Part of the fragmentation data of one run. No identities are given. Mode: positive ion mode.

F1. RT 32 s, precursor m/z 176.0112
strong (>30%): 86.0038 95.0108 116.0059
medium (5-30%): 76.9994 77.9847 86.9969 107.0014 109.9861 115.8853 116.1487 117.0002 125.0105 143.0102 146.0044

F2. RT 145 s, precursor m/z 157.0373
strong (>30%): 79.0220
medium (5-30%): 95.0113
weak (<5%): 95.9983 104.0205

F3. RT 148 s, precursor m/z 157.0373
strong (>30%): 79.0221
medium (5-30%): 77.9882 95.0122
weak (<5%): 86.0052 86.9967 100.0034 116.0077

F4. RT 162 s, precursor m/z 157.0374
strong (>30%): 79.0221
medium (5-30%): 95.0105 104.0101
weak (<5%): 98.0003

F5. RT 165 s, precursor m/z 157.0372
strong (>30%): 79.0228
medium (5-30%): 86.9953 95.0106
weak (<5%): 78.9983 90.0017 125.0114

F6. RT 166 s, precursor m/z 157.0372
strong (>30%): 79.0224
medium (5-30%): 86.0060 95.0087 104.0131
weak (<5%): 78.9885 99.0083

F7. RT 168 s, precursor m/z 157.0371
strong (>30%): 79.0222
medium (5-30%): 86.0049 95.0088 104.0133

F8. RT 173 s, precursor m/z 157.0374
strong (>30%): 79.0219
medium (5-30%): 80.0239 86.0060 86.9929 95.0099
weak (<5%): 95.9833 104.0141

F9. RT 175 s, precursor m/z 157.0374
strong (>30%): 79.0211
medium (5-30%): 86.0050 86.9953 95.0121 95.9999 105.0135 125.0100

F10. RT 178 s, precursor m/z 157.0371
strong (>30%): 79.0216
medium (5-30%): 81.0210 86.0041 95.0098
weak (<5%): 80.0246 96.0161

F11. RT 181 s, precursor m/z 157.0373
strong (>30%): 79.0219
medium (5-30%): 80.0200 86.9949 95.0089 104.0139
weak (<5%): 86.0057 97.0042

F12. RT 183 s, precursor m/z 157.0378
strong (>30%): 79.0225
medium (5-30%): 86.9982 95.0086 104.0140
weak (<5%): 81.0459 95.9980

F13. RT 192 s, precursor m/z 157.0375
strong (>30%): 79.0215
medium (5-30%): 95.0115 95.1310
weak (<5%): 86.9950 90.0034 97.0086 104.0163

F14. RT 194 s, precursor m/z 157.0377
strong (>30%): 79.0225
medium (5-30%): 86.0037 95.0105 104.0151
weak (<5%): 81.0191 86.9959 107.0009

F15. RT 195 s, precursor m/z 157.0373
strong (>30%): 79.0219
medium (5-30%): 77.9860 95.0092
weak (<5%): 86.0021 104.0167 154.9599

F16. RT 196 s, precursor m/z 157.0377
strong (>30%): 79.0210
medium (5-30%): 86.0029 95.0086 104.0196 129.0053
weak (<5%): 80.0294

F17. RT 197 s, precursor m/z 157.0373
strong (>30%): 79.0219
medium (5-30%): 95.0115
weak (<5%): 95.9978 118.0020

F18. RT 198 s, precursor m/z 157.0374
strong (>30%): 79.0210
medium (5-30%): 86.0040 86.9959 95.0125 99.0049 100.9844 116.0077

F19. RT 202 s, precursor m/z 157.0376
strong (>30%): 79.0218
medium (5-30%): 80.0242 86.9829 95.0049 125.0093
weak (<5%): 95.9950 104.0152

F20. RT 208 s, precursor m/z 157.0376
strong (>30%): 79.0220
medium (5-30%): 77.9871 86.0026 86.9948 96.0018 104.0040

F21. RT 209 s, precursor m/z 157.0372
strong (>30%): 79.0219
medium (5-30%): 77.9890 80.0288 95.0110 96.0006 104.0189 107.0573
weak (<5%): 88.9305

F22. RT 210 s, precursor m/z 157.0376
strong (>30%): 79.0218
medium (5-30%): 76.9996 78.9714 80.0277 86.0040 86.9934 95.0087 104.0144
weak (<5%): 82.0031 118.9506

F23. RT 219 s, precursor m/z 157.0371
strong (>30%): 79.0216
medium (5-30%): 78.0024 80.0262 86.0008 86.9921 95.0123
weak (<5%): 77.9861 82.0077 104.0140

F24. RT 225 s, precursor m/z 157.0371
strong (>30%): 79.0225
medium (5-30%): 86.0069 95.0083 104.0236

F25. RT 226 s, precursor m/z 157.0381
strong (>30%): 79.0219
medium (5-30%): 77.9884 79.9000 86.9939 95.0087 104.0178
weak (<5%): 87.0501

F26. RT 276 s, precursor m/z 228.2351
strong (>30%): 228.2327
medium (5-30%): 84.0595 84.0809 119.9351 129.9726 196.2043 210.2231
weak (<5%): 82.0657 109.1042 119.9726 186.1887

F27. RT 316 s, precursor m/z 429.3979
strong (>30%): 109.1022
medium (5-30%): 107.0867 135.9669 415.1497
weak (<5%): 304.8372 415.0536 416.1531

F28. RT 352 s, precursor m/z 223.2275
strong (>30%): 149.1353 150.1368
medium (5-30%): 77.0403 81.0334 82.0687 91.0567 92.0578 93.0689 105.0780 107.0767 108.0887 124.1283 136.1209 206.2034

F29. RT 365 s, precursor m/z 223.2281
strong (>30%): 93.0702 95.0875 105.0695 108.0868 122.1059 149.1346 150.1387 206.1967
medium (5-30%): 79.0552 91.0497 107.0805 123.1201 135.1005 145.0666

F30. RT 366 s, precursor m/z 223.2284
strong (>30%): 92.0602 94.0741 106.0481 108.0927 149.1336 150.1365 206.1989
medium (5-30%): 79.0559 91.0560 105.0434 105.0694 107.0846 110.1049 124.1212

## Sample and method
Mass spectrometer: Maxis II HD Bruker q-TOF
Study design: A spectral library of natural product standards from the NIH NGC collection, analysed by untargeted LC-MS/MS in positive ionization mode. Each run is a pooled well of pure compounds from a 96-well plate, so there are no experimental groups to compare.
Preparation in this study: Pooled pure compounds per plate column, analysed by LC-ESI-MS/MS on a Maxis II HD Bruker q-TOF in positive mode with one LC method.
Run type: standard
Project: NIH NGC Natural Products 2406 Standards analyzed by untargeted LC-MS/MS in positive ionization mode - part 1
